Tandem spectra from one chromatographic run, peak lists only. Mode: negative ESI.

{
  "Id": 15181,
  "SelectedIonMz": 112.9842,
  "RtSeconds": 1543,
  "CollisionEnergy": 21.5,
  "peak_mz": [68.9942,112.9843],
  "y": [100.0,9.7]
}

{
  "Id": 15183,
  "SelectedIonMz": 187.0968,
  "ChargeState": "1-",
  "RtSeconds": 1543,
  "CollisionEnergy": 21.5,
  "peak_mz": [59.0122,99.9244,115.9195,116.9270,125.0958,126.0992,142.8972,143.0703,143.8977,158.8919,159.8928,169.0864,187.0968],
  "y": [2.5,3.4,1.7,1.8,49.7,3.0,10.5,2.2,12.5,16.3,20.0,1.5,100.0]
}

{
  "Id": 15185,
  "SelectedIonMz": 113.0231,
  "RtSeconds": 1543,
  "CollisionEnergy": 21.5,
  "peak_mz": [68.9942],
  "y": [100.0]
}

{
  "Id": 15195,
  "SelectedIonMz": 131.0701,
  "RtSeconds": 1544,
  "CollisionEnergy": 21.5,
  "peak_mz": [54.0640,85.0643,87.0437,99.9240,113.9247,131.0700],
  "y": [10.6,38.0,97.5,36.9,68.8,100.0]
}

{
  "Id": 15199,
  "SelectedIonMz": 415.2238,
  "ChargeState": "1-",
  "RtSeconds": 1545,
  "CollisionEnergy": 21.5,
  "peak_mz": [74.9360,150.0213,189.8285,223.7581,241.3034],
  "y": [89.6,93.5,91.7,94.2,100.0]
}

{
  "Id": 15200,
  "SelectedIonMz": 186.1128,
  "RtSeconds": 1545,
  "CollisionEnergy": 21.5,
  "peak_mz": [71.0860,88.9622,97.9136,125.0959,132.9614,141.9039,142.0941,142.1231,142.8972,147.8441,158.8918,186.1126],
  "y": [9.6,1.9,2.1,56.8,2.0,3.4,2.2,2.0,12.9,1.8,17.9,100.0]
}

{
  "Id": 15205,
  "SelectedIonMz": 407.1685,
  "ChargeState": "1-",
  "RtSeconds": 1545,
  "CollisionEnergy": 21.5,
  "peak_mz": [54.9616,68.9941,71.0847,79.8902,112.9842,135.0195],
  "y": [3.6,8.0,20.1,4.1,100.0,3.5]
}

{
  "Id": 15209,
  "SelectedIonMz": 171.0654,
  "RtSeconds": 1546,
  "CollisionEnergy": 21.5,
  "peak_mz": [57.0344,74.9596,127.0753,127.1113,171.0656],
  "y": [8.1,9.9,100.0,16.1,57.4]
}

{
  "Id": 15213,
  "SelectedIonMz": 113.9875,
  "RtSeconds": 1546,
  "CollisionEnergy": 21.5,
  "peak_mz": [59.0489,68.9942,69.9976,97.9299,113.9875],
  "y": [4.1,100.0,78.2,5.8,13.6]
}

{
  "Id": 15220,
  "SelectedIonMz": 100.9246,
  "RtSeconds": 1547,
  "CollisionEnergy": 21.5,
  "peak_mz": [57.0330,57.9327,70.0681,70.0723,100.9246],
  "y": [2.6,2.6,15.1,7.8,100.0]
}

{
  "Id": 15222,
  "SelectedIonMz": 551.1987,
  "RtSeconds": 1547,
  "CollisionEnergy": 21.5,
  "peak_mz": [68.9941,112.9842,199.0823],
  "y": [10.9,100.0,3.3]
}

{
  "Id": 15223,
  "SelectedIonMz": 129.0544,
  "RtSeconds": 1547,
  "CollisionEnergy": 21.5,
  "peak_mz": [71.0882,85.0280,99.9246,129.0545],
  "y": [82.3,100.0,32.8,39.0]
}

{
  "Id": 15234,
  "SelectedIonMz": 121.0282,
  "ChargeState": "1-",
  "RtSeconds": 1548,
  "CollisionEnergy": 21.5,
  "peak_mz": [70.2868,70.2909,94.0283,97.2646,121.0281],
  "y": [13.3,3.2,3.5,1.9,100.0]
}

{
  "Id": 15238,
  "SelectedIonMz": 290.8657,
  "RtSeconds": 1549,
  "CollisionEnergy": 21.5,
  "peak_mz": [68.9977,69.0020,164.8878,258.8757],
  "y": [33.5,40.0,14.8,100.0]
}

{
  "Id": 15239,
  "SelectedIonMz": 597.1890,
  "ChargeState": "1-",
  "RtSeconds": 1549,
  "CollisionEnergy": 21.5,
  "peak_mz": [100.9322,112.9841,115.9193,127.9902,158.9744,170.8201,427.0128,501.9322],
  "y": [19.6,11.6,42.7,3.1,100.0,3.3,3.5,3.4]
}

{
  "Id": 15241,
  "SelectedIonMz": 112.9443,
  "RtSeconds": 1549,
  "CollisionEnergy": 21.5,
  "peak_mz": [68.9942],
  "y": [100.0]
}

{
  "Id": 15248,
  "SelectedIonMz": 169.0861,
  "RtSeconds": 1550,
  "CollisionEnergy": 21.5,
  "peak_mz": [70.9126,71.0486,97.0646,122.0436,123.0800,125.0594,125.0959,134.8636,169.0860],
  "y": [17.2,8.5,4.3,3.0,5.0,8.8,100.0,7.0,37.8]
}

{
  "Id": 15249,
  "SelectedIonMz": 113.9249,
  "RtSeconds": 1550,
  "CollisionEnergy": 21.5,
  "peak_mz": [57.0331,59.0488,68.9942,69.9976,97.9297,113.9248],
  "y": [3.7,4.9,100.0,96.0,6.1,50.3]
}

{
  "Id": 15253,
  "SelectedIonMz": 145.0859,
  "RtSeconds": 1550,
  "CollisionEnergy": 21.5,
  "peak_mz": [83.0487,99.0800,99.9242,100.9322,101.0593,101.9322,115.9194,116.9193,116.9272,145.0857],
  "y": [14.4,5.6,6.5,37.3,15.0,3.5,100.0,10.5,5.2,9.7]
}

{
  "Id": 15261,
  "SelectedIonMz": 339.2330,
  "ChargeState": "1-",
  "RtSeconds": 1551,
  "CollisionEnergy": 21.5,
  "peak_mz": [163.1115,339.2329],
  "y": [3.6,100.0]
}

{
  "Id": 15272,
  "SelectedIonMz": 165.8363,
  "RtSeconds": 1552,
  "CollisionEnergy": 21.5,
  "peak_mz": [115.8838,165.8363],
  "y": [2.0,100.0]
}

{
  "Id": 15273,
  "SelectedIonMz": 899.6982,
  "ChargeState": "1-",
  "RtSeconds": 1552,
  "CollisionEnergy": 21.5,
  "peak_mz": [67.8990,69.9943,69.9986,97.2668,307.5999],
  "y": [10.6,27.9,100.0,13.0,12.9]
}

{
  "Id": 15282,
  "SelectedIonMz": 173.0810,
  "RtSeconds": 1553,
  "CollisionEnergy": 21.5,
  "peak_mz": [59.0123,83.0485,99.9242,111.0802,112.0835,112.9835,115.9196,116.9276,127.1115,128.8793,129.0544,129.0908,129.8779,154.9468,155.0701,155.8862,156.8942,173.0809],
  "y": [4.2,3.8,4.1,61.2,2.5,2.8,6.3,4.2,5.3,2.8,5.5,6.9,55.7,2.9,3.7,2.8,2.5,100.0]
}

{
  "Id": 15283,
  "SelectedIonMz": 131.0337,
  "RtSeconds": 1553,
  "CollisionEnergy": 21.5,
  "peak_mz": [55.9498,83.0189,85.0644,87.0436,99.9242,113.9249,131.0337],
  "y": [12.1,13.4,30.6,100.0,24.4,58.3,54.8]
}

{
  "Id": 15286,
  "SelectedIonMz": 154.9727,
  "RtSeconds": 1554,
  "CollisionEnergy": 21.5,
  "peak_mz": [58.9899,60.9856,68.9942,110.9831,111.0803,112.9842,154.9726],
  "y": [12.6,26.8,19.2,3.7,4.1,100.0,5.6]
}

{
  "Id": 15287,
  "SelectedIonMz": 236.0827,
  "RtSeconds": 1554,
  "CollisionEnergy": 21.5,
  "peak_mz": [87.9239,91.9298,103.9188,106.9266,107.9249,133.9769,135.9926,145.9298,174.0087,176.0242,178.0400,190.9278,203.8647,203.8983,203.9408,236.0827],
  "y": [14.9,20.7,43.6,5.3,11.1,8.3,13.1,12.8,23.1,77.7,100.0,10.0,7.5,5.5,12.4,25.3]
}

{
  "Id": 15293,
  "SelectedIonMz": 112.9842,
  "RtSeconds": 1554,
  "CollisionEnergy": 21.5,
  "peak_mz": [68.9942,112.9842],
  "y": [100.0,9.8]
}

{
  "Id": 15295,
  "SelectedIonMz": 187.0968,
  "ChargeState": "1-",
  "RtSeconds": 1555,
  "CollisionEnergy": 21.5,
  "peak_mz": [57.9741,99.9245,115.9193,125.0590,125.0959,126.0993,140.8863,142.8970,143.1063,143.8977,144.9225,158.8920,159.8928,169.0868,187.0968],
  "y": [2.2,2.1,1.6,1.5,47.4,2.3,1.8,13.9,1.5,15.3,1.4,20.9,25.8,1.9,100.0]
}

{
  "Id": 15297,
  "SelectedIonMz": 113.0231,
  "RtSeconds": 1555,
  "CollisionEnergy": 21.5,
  "peak_mz": [68.9942],
  "y": [100.0]
}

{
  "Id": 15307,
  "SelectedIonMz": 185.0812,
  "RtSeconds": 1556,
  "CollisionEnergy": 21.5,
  "peak_mz": [123.0798,125.0959,127.8884,138.8896,139.8885,140.8660,140.8988,141.0910,141.9039,142.0944,156.8938,185.0811],
  "y": [9.9,18.2,8.0,14.3,10.0,4.8,66.3,56.0,8.1,4.6,100.0,31.5]
}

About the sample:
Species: Solanum lycopersicum
MS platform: Thermo Q Exactive Plus Orbitrap
Treatment: hypoxia (48 h waterlogging)
Material: roots
Extract: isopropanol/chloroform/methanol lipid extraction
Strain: Moneymaker
Method: C30 reversed phase, negative mode
Sample: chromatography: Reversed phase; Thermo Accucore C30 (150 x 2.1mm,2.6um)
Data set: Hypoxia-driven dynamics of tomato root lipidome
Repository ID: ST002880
